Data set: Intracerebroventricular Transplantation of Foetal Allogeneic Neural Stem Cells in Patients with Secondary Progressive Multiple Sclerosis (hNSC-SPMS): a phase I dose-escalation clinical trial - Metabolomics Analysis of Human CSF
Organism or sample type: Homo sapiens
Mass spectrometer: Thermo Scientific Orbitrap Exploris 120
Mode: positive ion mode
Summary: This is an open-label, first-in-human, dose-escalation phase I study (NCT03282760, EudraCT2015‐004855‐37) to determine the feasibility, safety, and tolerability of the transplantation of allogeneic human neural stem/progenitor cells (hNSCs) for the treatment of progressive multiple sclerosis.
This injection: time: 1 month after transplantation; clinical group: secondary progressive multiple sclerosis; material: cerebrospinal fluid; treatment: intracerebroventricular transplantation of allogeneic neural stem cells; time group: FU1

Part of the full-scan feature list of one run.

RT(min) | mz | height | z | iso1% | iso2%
2.23 | 527.330 | 2.7e6 | 2 | 54 | -
2.23 | 522.374 | 2.0e6 | 2 | 47 | -
2.24 | 410.256 | 3.0e6 | 2 | 40 | -
2.24 | 407.779 | 2.7e6 | 2 | 47 | -
2.24 | 619.913 | 2.5e6 | 2 | 62 | -
2.24 | 622.390 | 1.8e6 | 2 | 53 | -
2.24 | 505.317 | 3.5e6 | 2 | 51 | -
2.25 | 502.839 | 4.9e6 | 2 | 54 | -
2.25 | 563.377 | 2.6e6 | 1 | 31 | -
2.25 | 558.421 | 2.6e6 | 1 | 24 | 6
2.25 | 500.361 | 2.4e6 | 2 | 60 | -
2.25 | 373.256 | 1.8e6 | 1 | 18 | -
2.25 | 617.435 | 1.2e6 | 2 | 74 | -
2.25 | 480.826 | 5.8e6 | 2 | 53 | -
2.25 | 597.899 | 3.9e6 | 2 | 61 | -
2.25 | 478.348 | 2.9e6 | 2 | 50 | -
2.25 | 595.422 | 2.0e6 | 2 | 61 | -
2.25 | 600.377 | 1.9e6 | 2 | 72 | -
2.25 | 388.243 | 1.7e6 | 2 | 42 | -
2.25 | 753.498 | 1.5e6 | - | - | -
2.25 | 692.960 | 1.4e6 | 2 | 73 | -
2.25 | 748.542 | 1.2e6 | 1 | 40 | 9
2.25 | 483.304 | 3.6e6 | 2 | 52 | -
2.25 | 575.886 | 3.2e6 | 2 | 56 | -
2.25 | 573.408 | 1.7e6 | 2 | 64 | -
2.25 | 456.335 | 1.2e6 | 2 | 46 | -
2.26 | 670.947 | 1.2e6 | - | - | -
2.26 | 704.516 | 1.2e6 | 1 | 40 | -
2.26 | 519.351 | 4.6e6 | 1 | 29 | 5
2.26 | 578.364 | 2.8e6 | 2 | 65 | -
2.26 | 514.395 | 2.4e6 | 1 | 25 | -
2.27 | 223.064 | 4.8e6 | 1 | 6 | 10
2.27 | 297.082 | 4.5e6 | - | - | -
2.27 | 709.471 | 2.9e6 | 1 | 39 | 8
2.27 | 182.985 | 2.8e6 | - | - | -
2.27 | 90.977 | 2.1e6 | - | - | -
2.27 | 673.424 | 2.0e6 | 2 | 69 | -
2.27 | 337.075 | 1.3e6 | - | - | -
2.27 | 695.437 | 1.3e6 | 2 | 61 | -
2.28 | 556.351 | 3.4e6 | 2 | 55 | -
2.28 | 436.799 | 5.5e6 | 2 | 44 | -
2.28 | 458.813 | 4.9e6 | 2 | 41 | -
2.28 | 531.860 | 4.8e6 | 2 | 59 | -
2.28 | 439.277 | 4.6e6 | 2 | 49 | -
2.28 | 553.873 | 4.3e6 | 2 | 62 | -
2.28 | 534.338 | 3.8e6 | 2 | 55 | -
2.28 | 461.290 | 3.6e6 | 2 | 50 | -
2.28 | 648.934 | 2.6e6 | 2 | 63 | -
2.28 | 665.445 | 2.4e6 | 1 | 37 | 10
2.28 | 529.382 | 2.2e6 | 2 | 52 | -
2.28 | 651.411 | 2.0e6 | 2 | 65 | -
2.28 | 551.395 | 1.8e6 | 2 | 65 | -
2.28 | 660.490 | 1.8e6 | 1 | 33 | 9
2.28 | 456.335 | 1.7e6 | 2 | 50 | -
2.28 | 434.322 | 1.5e6 | 2 | 46 | -
2.28 | 646.456 | 1.1e6 | 2 | 76 | -
2.29 | 475.324 | 3.7e6 | 1 | 24 | 4
2.29 | 470.369 | 2.0e6 | 1 | 26 | -
2.29 | 158.964 | 1.3e6 | - | - | -
2.30 | 98.512 | 2.5e6 | - | - | -
2.30 | 629.398 | 2.0e6 | 2 | 70 | -
2.30 | 509.847 | 5.4e6 | 2 | 48 | -
2.30 | 512.324 | 5.0e6 | 2 | 51 | -
2.30 | 110.020 | 4.8e6 | - | - | -
2.30 | 417.264 | 4.0e6 | 2 | 42 | -
2.30 | 414.786 | 2.9e6 | 2 | 41 | -
2.30 | 621.419 | 2.8e6 | 1 | 33 | 6
2.30 | 626.920 | 2.2e6 | 2 | 68 | -
2.30 | 507.369 | 2.0e6 | 2 | 44 | -
2.30 | 447.099 | 2.0e6 | 1 | 31 | 18
2.30 | 616.463 | 1.7e6 | 1 | 33 | -
2.30 | 811.540 | 1.1e6 | 1 | 39 | 13
2.31 | 487.092 | 7.3e6 | 1 | 34 | 22
2.31 | 89.507 | 1.8e6 | - | - | -
2.31 | 607.385 | 3.3e6 | 2 | 55 | -
2.31 | 604.907 | 3.3e6 | 2 | 66 | -
2.31 | 431.298 | 3.2e6 | 1 | 22 | -
2.31 | 702.445 | 1.5e6 | 2 | 66 | -
2.32 | 485.356 | 2.6e6 | 2 | 50 | -
2.32 | 580.416 | 1.8e6 | 2 | 65 | -
2.32 | 767.513 | 1.7e6 | 1 | 38 | 10
2.32 | 699.968 | 1.5e6 | 2 | 68 | -
2.32 | 602.430 | 1.4e6 | - | - | -
2.32 | 762.558 | 1.1e6 | 1 | 34 | 11
2.32 | 487.834 | 6.3e6 | 2 | 52 | -
2.32 | 572.437 | 1.6e6 | 1 | 29 | 8
2.33 | 490.311 | 6.2e6 | 2 | 52 | -
2.33 | 582.894 | 4.4e6 | 2 | 62 | -
2.33 | 585.372 | 3.9e6 | 2 | 70 | -
2.33 | 577.393 | 3.0e6 | 1 | 30 | 6
2.33 | 395.251 | 2.5e6 | 2 | 47 | -
2.33 | 680.432 | 2.0e6 | 2 | 65 | -
2.33 | 523.006 | 1.1e6 | 3 | 101 | -
2.33 | 677.954 | 2.2e6 | 2 | 78 | -
2.34 | 465.820 | 7.5e6 | 2 | 50 | -
2.34 | 560.881 | 6.0e6 | 2 | 59 | -
2.34 | 563.359 | 5.2e6 | 2 | 59 | -
2.34 | 487.092 | 3.2e6 | 1 | 32 | -
2.34 | 655.941 | 2.9e6 | 2 | 65 | -
2.34 | 558.403 | 2.1e6 | 2 | 57 | -
2.34 | 463.343 | 2.0e6 | 2 | 53 | -
2.34 | 447.099 | 1.2e6 | - | - | -
2.34 | 718.532 | 1.1e6 | 1 | 45 | -
2.34 | 468.298 | 7.2e6 | 2 | 44 | -
2.34 | 658.419 | 2.7e6 | 2 | 65 | -
2.34 | 723.487 | 2.2e6 | 1 | 40 | 9
2.34 | 508.331 | 1.2e6 | 3 | 84 | -
2.34 | 633.151 | 1.3e6 | 1 | 48 | 35
2.35 | 533.366 | 2.6e6 | 1 | 28 | 5
2.35 | 693.117 | 1.3e6 | 1 | 58 | 44
2.35 | 528.411 | 1.2e6 | 1 | 29 | -
2.35 | 538.868 | 5.0e6 | 2 | 59 | -
2.35 | 541.346 | 5.0e6 | 2 | 61 | -
2.35 | 636.406 | 2.7e6 | 2 | 67 | -
2.35 | 419.183 | 1.7e6 | - | - | -
2.35 | 536.390 | 1.6e6 | 2 | 55 | -
2.36 | 446.285 | 5.3e6 | 2 | 47 | -
2.36 | 443.807 | 4.9e6 | 2 | 44 | -
2.36 | 633.928 | 3.0e6 | 2 | 63 | -
2.37 | 679.461 | 2.0e6 | 1 | 35 | 8
2.37 | 539.871 | 1.2e6 | - | - | -
2.37 | 609.437 | 1.0e6 | - | - | -
2.37 | 611.915 | 3.1e6 | 2 | 73 | -
2.37 | 514.377 | 1.4e6 | 2 | 48 | -
2.37 | 542.351 | 1.3e6 | 3 | 66 | -
2.37 | 706.975 | 1.3e6 | 2 | 77 | -
2.37 | 495.307 | 1.0e6 | 3 | 80 | -
2.38 | 519.332 | 6.3e6 | 2 | 55 | -
2.38 | 424.272 | 5.1e6 | 2 | 41 | -
2.38 | 516.855 | 4.9e6 | 2 | 57 | -
2.38 | 614.393 | 4.2e6 | 2 | 60 | -
2.38 | 480.632 | 1.1e6 | 3 | 87 | -
2.38 | 421.794 | 2.4e6 | 2 | 43 | -
2.38 | 489.340 | 1.9e6 | 1 | 23 | -
2.38 | 494.841 | 3.4e6 | 2 | 60 | -
2.38 | 589.902 | 3.0e6 | 2 | 69 | -
2.38 | 684.962 | 1.5e6 | 2 | 71 | -
2.39 | 635.435 | 1.9e6 | 1 | 35 | 8
2.39 | 397.292 | 1.8e6 | 1 | 23 | -
2.40 | 411.094 | 3.3e7 | 1 | 35 | 17
2.40 | 371.101 | 7.5e6 | 1 | 24 | 17
2.40 | 389.112 | 6.5e6 | 1 | 22 | 16
2.40 | 226.951 | 6.2e6 | 1 | 4 | -
2.40 | 592.380 | 6.0e6 | 2 | 63 | -
2.40 | 497.319 | 5.5e6 | 2 | 54 | -
2.40 | 687.440 | 3.2e6 | 2 | 70 | -
2.40 | 479.081 | 1.8e6 | 1 | 29 | 18
2.40 | 709.453 | 1.5e6 | 2 | 78 | -
2.41 | 570.366 | 6.4e6 | 2 | 58 | -
2.41 | 665.427 | 4.0e6 | 2 | 69 | -
2.41 | 297.082 | 3.5e6 | 1 | 5 | 11
2.41 | 781.529 | 2.2e6 | 1 | 38 | 12
2.41 | 223.064 | 1.6e6 | 1 | 4 | -
2.41 | 760.487 | 1.5e6 | 2 | 80 | -
2.42 | 395.277 | 7.4e6 | 1 | 24 | 3
2.42 | 567.889 | 3.3e6 | 2 | 55 | -
2.42 | 494.842 | 2.1e6 | 2 | 54 | -
2.42 | 591.408 | 1.9e6 | 1 | 30 | 6
2.42 | 589.902 | 1.8e6 | 2 | 67 | -
2.42 | 662.949 | 1.7e6 | 2 | 77 | -
2.42 | 421.233 | 1.6e6 | 1 | 17 | -
2.42 | 399.251 | 1.1e6 | - | - | -
2.43 | 475.306 | 4.4e6 | 2 | 53 | -
2.43 | 472.828 | 3.3e6 | 2 | 55 | -
2.43 | 561.111 | 4.8e6 | 1 | 43 | 28
2.43 | 539.129 | 1.3e6 | - | - | -
2.43 | 737.503 | 1.2e6 | 1 | 39 | 9
2.44 | 545.876 | 2.7e6 | 2 | 65 | -
2.44 | 640.936 | 2.0e6 | 2 | 64 | -
2.44 | 450.815 | 1.6e6 | 2 | 45 | -
2.44 | 618.923 | 1.9e6 | 2 | 65 | -
2.45 | 548.353 | 5.9e6 | 2 | 54 | -
2.45 | 453.293 | 3.8e6 | 2 | 49 | -
2.45 | 643.414 | 3.6e6 | 2 | 81 | -
2.45 | 523.863 | 1.8e6 | 2 | 58 | -
2.45 | 738.474 | 1.6e6 | 2 | 78 | -
2.46 | 547.382 | 1.2e6 | 1 | 25 | -
2.46 | 704.213 | 3.9e7 | - | - | -
2.46 | 621.401 | 5.3e6 | 2 | 60 | -
2.46 | 526.340 | 5.3e6 | 2 | 59 | -
2.47 | 223.064 | 4.4e6 | 1 | 6 | 9
2.47 | 371.101 | 4.2e6 | 1 | 20 | 13
2.47 | 297.083 | 2.4e6 | - | - | -
2.47 | 716.461 | 2.3e6 | 2 | 77 | -
2.47 | 81.045 | 2.2e6 | - | - | -
2.47 | 651.146 | 1.8e6 | 1 | 55 | 39
2.47 | 685.187 | 1.6e6 | 1 | 61 | 42
2.47 | 693.476 | 1.5e6 | 1 | 35 | 12
2.47 | 355.070 | 1.3e6 | 1 | 28 | -
2.47 | 667.177 | 2.1e7 | 1 | 61 | 39
2.47 | 729.151 | 2.2e6 | 1 | 67 | -
2.47 | 429.089 | 2.1e6 | 1 | 29 | 24
2.47 | 431.280 | 1.2e6 | 2 | 48 | -
2.47 | 463.131 | 1.0e6 | 1 | 26 | 22
2.47 | 707.169 | 2.4e8 | 1 | 66 | 53
2.47 | 702.214 | 8.3e7 | 1 | 65 | -
2.47 | 705.212 | 1.6e7 | 1 | 36 | -
2.47 | 445.120 | 7.1e6 | 1 | 29 | 21
2.47 | 599.388 | 5.1e6 | 1 | 25 | 4
2.47 | 694.448 | 2.8e6 | 2 | 70 | -
